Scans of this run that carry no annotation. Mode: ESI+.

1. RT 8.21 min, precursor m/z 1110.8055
  289.0378 3
  326.3768 6
  431.2320 3
  723.4944 6
  724.5127 4
  778.5187 3
  779.5441 4
  780.5633 4
  781.5521 8
  781.6148 5
  782.4556 5
  782.5663 100
  783.5037 6
  783.5720 53
  784.5676 12
  785.5554 3
  1108.6641 3

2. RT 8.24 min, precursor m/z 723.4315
  86.1049 6
  99.0480 6
  101.0637 6
  103.0786 9
  108.0880 7
  133.0898 8
  147.1020 9
  177.1102 5
  184.0758 55
  196.1357 6
  223.1415 7
  235.1008 7
  297.1614 11
  311.1445 6
  319.0870 5
  331.2583 5
  373.2072 100
  374.2101 17
  377.2164 7
  444.2657 6
  542.4776 6
  666.4797 11

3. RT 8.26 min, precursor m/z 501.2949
  89.0502 7
  113.0584 4
  137.0619 5
  153.1328 7
  181.0508 5
  186.1389 7
  195.0983 10
  201.0563 6
  207.0648 8
  208.0638 4
  221.0806 5
  268.1317 5
  369.1776 6
  397.3276 5
  473.3212 7
  499.3754 31
  501.2972 100

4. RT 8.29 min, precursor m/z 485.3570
  91.0601 2
  95.0907 3
  115.0423 2
  123.0478 2
  166.0928 3
  175.0786 2
  181.1276 2
  187.0776 2
  205.0562 2
  210.0889 2
  229.1010 2
  237.0749 2
  258.0282 2
  263.1216 2
  313.2730 2
  321.2739 26
  322.2785 7
  339.2857 3
  347.2342 2
  483.3342 3
  483.3779 5
  485.3573 100

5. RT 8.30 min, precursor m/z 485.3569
  95.0512 1
  98.9883 4
  109.0918 2
  123.0448 1
  124.9427 1
  127.0783 2
  137.1012 2
  140.0691 1
  165.0922 4
  171.0932 2
  181.0880 2
  182.0909 1
  187.0742 3
  197.1191 1
  247.2410 2
  321.2769 25
  322.2096 1
  322.2774 7
  467.3203 1
  482.3702 2
  483.3709 7
  485.3564 100

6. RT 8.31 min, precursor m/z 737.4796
  119.0894 2
  126.0252 2
  169.0215 2
  181.0780 3
  184.0750 100
  185.0817 5
  188.0891 2
  349.2130 7
  410.2703 4
  431.2360 3
  432.2476 4
  433.2525 4
  737.4818 22

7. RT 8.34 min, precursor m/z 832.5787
  86.1007 25
  146.9828 100
  184.0735 43
  373.2054 26
  429.2919 27
  479.2462 20
  647.5027 20
  648.5037 41
  649.5215 87
  650.5225 27
  650.5837 27
  651.5266 27
  651.5859 21
  771.4976 22
  772.5021 16
  773.4960 31
  774.5157 19
  774.5722 70
  775.5769 27
  776.5860 26
  830.5601 38
  832.5739 58

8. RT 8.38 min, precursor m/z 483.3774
  98.9906 3
  104.1102 4
  124.9330 5
  156.9657 5
  165.0914 4
  184.0472 4
  187.0819 3
  197.9966 3
  215.0189 3
  251.1255 5
  283.2747 3
  321.2685 8
  342.3000 3
  448.2224 4
  449.2346 4
  450.2495 4
  453.3794 4
  480.3028 3
  481.2709 5
  481.3204 7
  481.3800 5
  483.3767 100

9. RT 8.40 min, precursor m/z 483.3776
  104.1130 5
  124.0251 4
  155.0121 5
  156.9662 7
  161.0972 4
  187.0728 6
  195.0961 4
  218.1165 5
  222.0458 4
  294.1451 5
  295.1410 7
  309.1601 4
  313.2643 5
  321.2804 15
  339.2913 5
  341.0902 6
  355.0589 4
  449.2307 6
  453.3482 6
  481.2886 7
  481.3254 15
  483.3770 100

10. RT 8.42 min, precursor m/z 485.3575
  98.9889 5
  104.1113 8
  105.0753 6
  108.0755 5
  123.0804 5
  137.0506 6
  138.1319 5
  148.9948 5
  152.0754 5
  164.9905 6
  183.0441 13
  195.1058 8
  207.1025 8
  276.2684 6
  313.2719 6
  321.2840 24
  388.2779 5
  453.3593 8
  482.3666 10
  483.3301 21
  483.3762 59
  485.3575 100

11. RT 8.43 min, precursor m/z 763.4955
  146.9839 12
  182.0790 2
  183.0423 2
  184.0741 100
  185.0804 5
  341.3069 2
  455.3165 2
  479.2514 5
  480.2483 2
  481.2611 3
  561.5207 2
  705.4854 4
  706.4943 2
  707.4960 7
  708.5106 3
  761.5912 2
  763.4995 12

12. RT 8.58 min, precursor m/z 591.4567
  98.9860 1
  104.1126 3
  109.1025 1
  110.1075 2
  123.0466 1
  153.0583 2
  176.9849 1
  184.0701 4
  200.1160 1
  249.1818 1
  263.1266 1
  287.1181 2
  290.1311 1
  292.7328 2
  293.2072 29
  294.2206 4
  300.2113 1
  321.2393 20
  322.2429 6
  349.1995 1
  589.4330 2
  591.4591 100

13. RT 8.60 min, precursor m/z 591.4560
  75.0302 2
  81.0748 2
  93.0724 2
  100.0821 2
  104.1101 2
  123.0458 2
  142.9434 2
  149.1356 2
  157.0857 1
  175.0361 2
  181.0824 1
  208.9290 2
  252.2113 2
  265.0604 2
  267.1116 2
  293.2065 31
  294.2117 6
  301.1535 2
  321.2373 33
  322.2404 9
  509.2930 3
  591.4572 100

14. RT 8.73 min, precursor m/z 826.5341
  86.1010 9
  146.9841 100
  147.1061 9
  164.9931 12
  169.0285 9
  184.0730 53
  365.2933 11
  483.3382 14
  484.3494 10
  485.3634 17
  621.5031 8
  643.4683 100
  644.4697 37
  645.4774 16
  646.4869 9
  647.5016 12
  767.4616 68
  768.4641 30
  769.4656 10
  771.4856 15
  824.5650 9
  826.5321 88

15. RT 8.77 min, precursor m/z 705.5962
  184.0739 11
  363.2845 62
  364.2878 17
  365.2999 100
  366.3027 21
  377.2426 2

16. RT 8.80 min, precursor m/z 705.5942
  89.0649 3
  127.1144 3
  133.0834 4
  165.1483 2
  177.1081 5
  180.1169 2
  184.0731 99
  185.0806 11
  203.1635 2
  211.1683 3
  238.1142 3
  337.2409 3
  363.2834 98
  364.2867 28
  365.2374 6
  365.3002 100
  366.2932 18
  367.3113 4
  371.2506 3
  377.2366 12
  486.2071 2
  703.5195 3

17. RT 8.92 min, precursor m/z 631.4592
  86.1032 6
  104.1107 18
  105.1149 6
  123.0829 5
  146.9865 20
  164.9957 7
  179.0672 6
  226.1165 6
  277.2511 6
  327.2256 100
  328.2314 27
  337.2360 6
  349.2063 7
  352.2191 6
  387.3622 6
  391.1319 6
  425.3741 5
  569.3625 17
  570.3497 8
  629.4510 9
  629.4768 10
  631.4645 20

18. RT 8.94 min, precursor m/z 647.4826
  104.1105 4
  105.0723 8
  109.1068 4
  149.1339 4
  151.1465 4
  165.0549 9
  184.8893 5
  222.1278 4
  259.1945 4
  277.2199 4
  289.1497 5
  298.1314 4
  307.1476 4
  315.1863 4
  337.2315 8
  338.2442 4
  349.2306 20
  350.2390 5
  353.2285 6
  367.2545 4
  645.4679 9
  647.4891 100

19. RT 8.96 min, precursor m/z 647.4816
  141.0748 3
  149.0632 4
  165.1668 3
  175.1334 3
  178.1150 4
  184.0735 3
  195.0999 4
  206.0893 4
  210.1514 4
  331.3089 3
  335.2185 5
  337.2284 6
  349.2346 19
  367.2427 4
  393.1133 3
  450.2328 3
  645.4542 10
  647.4803 100

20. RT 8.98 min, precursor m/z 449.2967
  91.0598 6
  98.9866 23
  112.1305 5
  119.0877 10
  135.1197 5
  137.1337 6
  141.0892 5
  149.0569 6
  151.0754 100
  152.0776 13
  155.0097 27
  169.0318 8
  175.0352 7
  177.0849 8
  179.0887 5
  183.0322 11
  183.1103 7
  191.1102 13
  192.1129 5
  205.1172 7
  217.1213 6
  237.1008 9

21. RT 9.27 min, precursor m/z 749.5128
  101.0395 7
  111.1183 7
  133.0884 14
  147.1053 30
  163.0727 8
  179.0622 8
  184.0748 100
  185.0824 7
  189.1501 11
  203.1652 14
  205.1410 9
  235.1490 8
  247.1883 8
  255.1994 10
  263.1871 10
  323.1070 8
  351.2554 22
  383.2500 8
  421.2599 11
  475.2462 9
  746.5786 8
  749.5228 14

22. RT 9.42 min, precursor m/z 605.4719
  109.1018 3
  113.0678 3
  123.1210 3
  142.9391 2
  143.1086 3
  144.0778 3
  175.0311 4
  188.0342 5
  232.0940 3
  277.2165 3
  307.2192 21
  309.1186 14
  310.1276 3
  311.1322 7
  321.1264 6
  321.2387 18
  322.2459 8
  323.1808 3
  501.4063 3
  603.4786 4
  603.5485 2
  605.4705 100

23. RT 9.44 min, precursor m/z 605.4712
  112.1290 1
  137.0647 1
  177.0964 1
  177.1216 1
  181.0793 1
  184.0892 1
  185.1329 1
  223.0941 1
  293.1686 1
  307.2224 43
  308.2265 12
  309.1225 2
  309.2291 3
  321.2383 21
  322.2068 2
  322.2439 4
  323.2455 2
  391.2448 1
  447.2151 1
  493.3074 1
  603.4812 1
  605.4738 100

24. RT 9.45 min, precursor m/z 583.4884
  91.0562 6
  111.1119 7
  121.1041 8
  133.1024 6
  135.1210 9
  137.1336 9
  149.1352 6
  161.1362 6
  168.0922 5
  175.1467 6
  181.1051 5
  217.1950 18
  223.0862 6
  235.2068 23
  249.1727 7
  253.2194 5
  271.1462 7
  285.2409 5
  299.1374 100
  300.1414 22
  301.1474 10
  339.1698 5

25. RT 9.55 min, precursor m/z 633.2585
  86.0983 5
  105.0721 5
  115.0790 5
  133.0910 5
  151.1104 4
  157.0984 5
  213.1098 5
  221.1924 5
  237.1124 5
  261.1108 5
  333.1198 100
  334.1215 16
  345.1181 35
  346.1190 9
  357.0777 5
  375.2224 5
  461.3583 6
  493.2614 5
  607.4012 5
  631.4275 7
  631.4909 11
  631.5610 5

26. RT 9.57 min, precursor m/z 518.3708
  127.1051 3
  135.0048 7
  175.0692 3
  176.0687 3
  178.9687 2
  195.0976 5
  229.0991 3
  249.0545 4
  279.1933 3
  305.1300 33
  306.1240 4
  361.1895 100
  361.2755 3
  362.1535 2
  362.1965 18
  363.2038 4
  417.2501 21
  418.2578 9
  433.2845 2
  473.3191 2

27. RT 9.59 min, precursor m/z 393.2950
  112.0527 5
  121.0449 6
  149.0261 100
  150.0279 15
  167.0386 12
  223.0920 8
  301.2819 4

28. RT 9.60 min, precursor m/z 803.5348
  86.1002 8
  109.1074 5
  115.0811 5
  129.0952 8
  133.0863 17
  146.9825 19
  175.1370 8
  177.1156 12
  184.0744 100
  186.0765 5
  191.1306 16
  205.1425 8
  213.1167 7
  409.1942 6
  413.2582 27
  414.2623 6
  447.2762 7
  597.4899 5
  619.4477 5
  745.4689 6
  747.4761 7
  803.5428 8

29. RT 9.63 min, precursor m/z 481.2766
  97.0687 6
  107.0889 8
  110.1074 7
  123.1196 9
  124.9332 6
  125.9464 10
  155.9594 10
  156.9687 19
  158.9715 6
  177.0885 7
  196.9966 11
  228.2320 8
  291.2296 7
  292.1164 9
  293.1382 8
  335.1867 8
  349.1649 8
  381.1564 6
  393.2294 7
  449.2321 16
  479.2500 10
  481.2817 100

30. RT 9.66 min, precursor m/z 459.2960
  83.0870 3
  95.0907 3
  132.0987 3
  134.9915 6
  147.1206 8
  159.0260 6
  181.0491 3
  235.0032 4
  235.0522 100
  236.0593 9
  237.0584 4
  243.8503 3
  253.0221 3
  269.1297 4
  291.1147 73
  292.1164 23
  293.1160 3
  347.1772 32
  348.1749 9
  446.2869 3

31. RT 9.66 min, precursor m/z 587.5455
  97.1062 7
  135.0075 9
  137.1001 6
  161.0246 6
  169.0841 12
  180.1128 6
  184.9008 5
  207.0921 6
  213.1084 6
  223.1366 6
  227.1699 11
  251.1227 7
  257.2198 7
  263.1967 6
  288.1429 7
  301.1537 100
  302.1583 23
  407.2223 7
  453.2352 6
  585.4118 8
  587.5469 61

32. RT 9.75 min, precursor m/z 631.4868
  135.1168 3
  137.0591 2
  151.0740 4
  164.9146 3
  181.0840 3
  195.1028 3
  226.9568 3
  253.1092 4
  265.0995 2
  268.1228 3
  293.1032 4
  321.2416 49
  322.2394 14
  331.1160 3
  333.2365 100
  334.2386 24
  335.2466 5
  415.2656 3
  449.2393 3
  452.9638 3
  629.4758 5
  631.4828 22

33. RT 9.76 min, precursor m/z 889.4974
  95.0930 6
  97.0709 7
  133.0875 11
  147.1006 8
  159.1349 14
  161.1376 7
  176.9947 10
  177.1061 8
  191.1226 16
  205.1455 11
  213.1171 10
  264.1420 7
  280.2086 6
  349.1599 7
  385.1609 7
  385.2707 24
  487.2105 15
  505.2342 100
  506.2372 29
  621.2667 8
  627.5198 8
  889.4932 39

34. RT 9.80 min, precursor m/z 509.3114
  104.9982 10
  121.0445 6
  135.0039 10
  137.0564 12
  142.9403 7
  150.1447 6
  195.1060 6
  196.8037 6
  221.0587 6
  237.1153 11
  243.0293 6
  251.1219 7
  256.2652 9
  277.1187 6
  277.1489 8
  283.2653 7
  293.1218 6
  333.1736 7
  349.2198 6
  369.3555 6
  389.1858 6
  509.3162 100

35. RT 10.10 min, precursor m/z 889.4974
  117.0726 7
  131.0902 10
  157.1269 9
  159.1184 8
  176.9938 7
  205.1347 6
  231.1450 7
  289.1357 7
  301.1510 6
  327.1714 7
  385.2751 9
  389.1171 6
  425.2508 9
  481.2407 9
  487.2096 8
  488.2263 10
  505.1699 7
  505.2301 100
  506.2349 24
  507.2375 15
  871.4890 8
  889.4883 57

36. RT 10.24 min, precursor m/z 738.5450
  115.0748 5
  135.0038 13
  164.9250 15
  169.0907 5
  170.1133 6
  177.1109 6
  184.0428 5
  184.0733 20
  191.1253 6
  198.1088 5
  204.1038 5
  209.0776 6
  320.1620 6
  335.2625 5
  367.1841 5
  369.1636 6
  382.1616 5
  637.4108 5
  667.4854 5
  671.4691 5
  735.5085 6
  738.5505 100

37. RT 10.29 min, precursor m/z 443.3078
  104.9957 100
  106.0010 4
  109.0725 4
  111.0533 4
  120.0885 5
  163.0727 5
  175.0288 4
  179.0689 5
  180.1028 4
  181.0864 6
  199.1160 4
  235.1376 4
  253.1471 7
  383.2899 16
  384.2938 5
  432.2928 5
  441.2774 5
  443.3070 28

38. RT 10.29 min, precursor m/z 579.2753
  104.9966 43
  107.0494 4
  113.0608 4
  121.0738 4
  123.0503 5
  141.0760 5
  142.9397 16
  153.0568 8
  161.0145 4
  164.9213 31
  166.0965 4
  217.1914 4
  267.1230 5
  282.2817 6
  363.1668 8
  364.1678 4
  383.2729 5
  419.2088 4
  443.3065 100
  444.3032 17
  446.2928 4
  576.4059 5

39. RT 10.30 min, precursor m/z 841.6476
  97.0518 7
  104.0777 5
  117.0930 4
  133.0881 9
  175.0333 5
  175.1374 6
  193.0824 8
  195.1745 4
  205.1425 7
  255.1117 4
  297.1549 5
  389.2438 7
  415.1849 5
  441.2036 6
  443.3067 100
  444.3086 53
  445.3115 12
  469.3327 7
  482.2306 6
  505.2317 5
  508.4064 6
  664.6058 9

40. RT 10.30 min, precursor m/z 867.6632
  99.0839 4
  115.0637 3
  122.0394 3
  133.0868 3
  145.1038 2
  181.0814 3
  204.1229 2
  227.1817 3
  252.1562 3
  292.8904 3
  323.1490 2
  335.1891 2
  385.2127 3
  443.3080 45
  444.3128 21
  445.3190 4
  469.3253 100
  470.3280 26
  471.3304 4
  505.2581 2
  864.6704 3
  865.5027 3

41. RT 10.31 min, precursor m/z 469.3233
  104.9754 6
  104.9957 100
  106.0003 8
  135.0037 5
  152.9704 4
  181.0859 4
  219.0977 4
  233.1207 4
  237.1052 7
  295.1618 4
  399.1370 3
  409.3058 16
  410.3053 11
  469.3220 41

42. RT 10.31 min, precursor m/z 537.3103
  104.9768 6
  104.9963 39
  165.0512 5
  177.0943 5
  177.1732 5
  181.0618 6
  181.0883 5
  190.9972 5
  195.1011 7
  207.1016 4
  252.1267 4
  282.2751 20
  283.2731 6
  284.2859 5
  295.1527 5
  409.3114 9
  439.1891 5
  467.1696 5
  469.3235 100
  470.3234 16
  471.3406 5
  481.2531 5

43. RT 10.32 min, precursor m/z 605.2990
  104.9959 47
  105.9978 5
  137.0679 6
  146.0963 6
  164.9214 6
  200.9468 6
  204.0573 6
  209.1299 6
  225.1091 7
  237.1058 6
  265.0403 5
  395.2022 8
  409.3192 6
  410.3078 7
  419.1963 6
  469.3247 100
  470.2307 8
  470.2825 5
  470.3182 30
  475.1823 5
  602.5280 7
  603.4446 15

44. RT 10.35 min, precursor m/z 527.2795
  104.9941 19
  123.0446 40
  135.0044 18
  137.0573 12
  142.9409 88
  158.9658 9
  181.0869 14
  195.0954 13
  197.0776 14
  200.9542 11
  237.1142 14
  251.1261 19
  253.1427 9
  267.1152 13
  295.1486 19
  353.1911 16
  469.3262 100
  470.3261 28
  522.5893 12
  523.6036 17
  525.2988 18
  527.2847 13

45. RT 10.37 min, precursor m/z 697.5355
  117.0935 6
  123.0474 6
  159.1441 6
  165.0926 10
  175.0392 11
  196.1780 7
  227.1196 7
  228.8775 6
  237.1222 6
  263.1794 6
  267.1173 6
  289.0018 8
  295.1585 8
  312.9620 6
  356.9891 7
  409.1987 7
  443.3119 7
  559.4715 7
  695.3550 6
  695.4833 10
  695.5142 11
  697.5353 100

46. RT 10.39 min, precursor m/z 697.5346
  89.0663 5
  137.0551 4
  194.0220 4
  200.9563 5
  209.0778 8
  233.1500 4
  237.1078 4
  250.1755 4
  251.1372 4
  272.1234 4
  289.1803 5
  292.9144 4
  307.1490 4
  309.1301 4
  321.2413 5
  323.2522 5
  358.0654 4
  494.2217 4
  631.5280 4
  639.2524 4
  695.5046 8
  697.5364 100

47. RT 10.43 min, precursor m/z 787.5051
  87.0494 5
  153.0168 5
  164.0118 11
  164.9245 7
  166.9221 6
  177.1051 5
  184.0752 100
  191.0248 5
  209.0791 5
  224.1198 5
  239.1491 5
  251.1281 6
  277.1386 8
  389.1926 5
  417.2462 5
  442.1848 5
  444.2989 5
  719.5358 11
  720.5179 6
  720.5551 6
  785.4990 6
  787.5164 6

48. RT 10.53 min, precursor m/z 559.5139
  123.0911 4
  139.0752 5
  147.0040 5
  150.9451 4
  159.1001 5
  165.0546 5
  181.1327 4
  195.1339 5
  216.9219 6
  226.9508 8
  234.1134 5
  369.2238 5
  387.2205 5
  500.2646 6
  557.4555 7
  559.5100 100

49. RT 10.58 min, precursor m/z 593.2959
  97.0705 5
  104.9968 12
  142.9429 14
  153.0516 5
  169.0867 4
  178.0942 4
  222.1141 5
  235.1245 6
  287.1262 4
  291.2072 4
  293.1220 4
  294.1400 5
  306.2427 4
  309.1694 4
  310.2051 6
  325.1288 4
  382.2755 4
  457.3228 100
  458.3289 14
  459.3326 4
  591.4820 4

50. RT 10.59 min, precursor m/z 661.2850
  105.0002 8
  109.1090 7
  125.1018 6
  157.1267 5
  164.9255 11
  194.0868 5
  232.9033 6
  269.2255 6
  280.1537 6
  281.1421 6
  311.0135 5
  321.1223 6
  348.1725 6
  381.1911 6
  399.1589 6
  408.9157 5
  455.2150 7
  457.3228 100
  458.3249 31
  515.3666 6
  526.3215 9
  659.4611 7

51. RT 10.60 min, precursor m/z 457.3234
  104.9960 100
  106.0012 10
  117.0744 5
  121.1035 6
  163.0768 6
  181.0848 4
  187.0364 8
  191.0270 6
  195.0949 6
  197.0821 7
  261.2382 5
  267.1292 4
  273.1163 5
  295.0982 5
  327.1465 8
  397.2980 20
  457.3216 32

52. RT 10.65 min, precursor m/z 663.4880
  181.0857 8
  201.0474 5
  226.1740 5
  232.9089 6
  237.1047 6
  309.2744 8
  311.2906 30
  312.2842 7
  334.2339 6
  388.2473 5
  401.2913 5
  421.2599 24
  439.2187 5
  457.3189 22
  458.3169 8
  469.3219 7
  551.3105 10
  576.4532 9
  577.4663 6
  661.4851 6
  661.5306 6
  663.4841 100

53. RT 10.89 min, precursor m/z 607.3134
  104.9974 10
  116.9996 5
  134.9920 5
  137.0648 6
  155.1110 7
  175.1047 5
  200.9491 14
  205.1159 5
  209.0797 6
  250.1876 6
  251.1268 5
  283.2604 6
  347.1407 5
  353.1946 5
  382.1639 5
  450.4596 6
  455.2324 6
  471.3387 100
  472.3522 23
  565.5590 5
  605.4025 7
  605.4718 8

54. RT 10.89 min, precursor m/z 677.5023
  117.0991 7
  128.0358 6
  135.0058 5
  175.0347 6
  177.0594 5
  195.1033 8
  198.1235 5
  200.9518 17
  226.9512 10
  239.0925 6
  270.9775 9
  285.1366 5
  351.1732 11
  351.9706 6
  407.2104 6
  471.3356 100
  472.3414 31
  529.3961 6
  539.3363 11
  590.4481 6
  590.4839 7
  677.5074 45

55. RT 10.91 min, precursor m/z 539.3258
  104.9967 54
  105.9995 5
  123.0441 5
  179.0750 5
  195.1036 6
  200.9559 11
  205.0412 5
  256.2673 18
  277.1384 5
  281.2973 5
  282.2815 28
  283.1215 5
  283.2728 10
  295.1452 5
  299.3074 7
  309.1325 5
  311.2861 4
  319.1785 5
  337.1360 5
  411.3188 31
  471.3412 100
  472.3442 40

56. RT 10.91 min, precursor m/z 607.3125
  104.9966 22
  125.0278 4
  135.0047 5
  152.0479 4
  163.0055 5
  200.9512 6
  236.0918 4
  237.1077 5
  238.1194 5
  265.1091 4
  283.2496 8
  411.3044 4
  412.3174 4
  471.3390 100
  472.3455 20
  473.3474 4
  605.3867 4
  605.4199 6
  605.4705 3

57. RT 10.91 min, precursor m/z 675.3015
  145.0664 5
  179.0847 5
  193.0861 4
  197.0772 6
  237.1149 5
  316.9559 5
  319.1736 5
  329.1521 4
  348.2527 4
  357.2832 6
  397.2661 4
  411.3177 5
  435.2720 6
  435.3019 6
  471.2569 5
  471.3419 100
  472.3484 24
  473.3395 8
  525.5094 4
  539.3284 8
  590.4677 4
  673.3964 5

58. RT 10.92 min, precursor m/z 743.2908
  123.0418 5
  135.0011 5
  162.0517 6
  164.0795 7
  179.0901 6
  198.0840 5
  252.1578 5
  266.1104 6
  295.1461 8
  296.1550 12
  337.1846 5
  399.2456 5
  446.3920 5
  457.3091 6
  471.2818 6
  471.3450 100
  472.3437 29
  473.0365 7
  539.3362 11
  581.3422 5
  607.3102 9
  741.4109 5

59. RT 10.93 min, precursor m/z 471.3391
  104.9964 100
  106.0033 6
  116.9944 4
  119.0139 4
  135.0029 10
  151.0846 6
  163.1260 4
  169.9789 4
  179.1390 3
  197.0799 4
  207.1005 4
  209.0758 5
  217.1563 4
  253.1059 5
  279.1015 4
  293.1301 4
  335.1494 3
  411.3132 8
  452.1914 4
  471.3404 22

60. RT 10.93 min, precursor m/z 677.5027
  139.1133 4
  193.0820 5
  193.1214 4
  195.0998 5
  200.9594 4
  218.0054 4
  231.0825 4
  267.1205 6
  389.2282 4
  467.3619 4
  471.3385 100
  472.3389 19
  473.3479 5
  495.2677 5
  539.3304 4
  551.3261 4
  607.3818 5
  659.4941 6
  663.4425 4
  674.5415 7
  675.5328 7
  677.5004 38

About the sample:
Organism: Mus musculus
MS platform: maXis 4G
Study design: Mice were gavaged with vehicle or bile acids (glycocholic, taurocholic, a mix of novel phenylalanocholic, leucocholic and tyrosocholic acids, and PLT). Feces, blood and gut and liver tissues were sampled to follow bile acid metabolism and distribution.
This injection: material: caecum; treatment: taurocholic acid gavage; extract: methanol-water (7:3)
Title: Bile acids gavage experiment
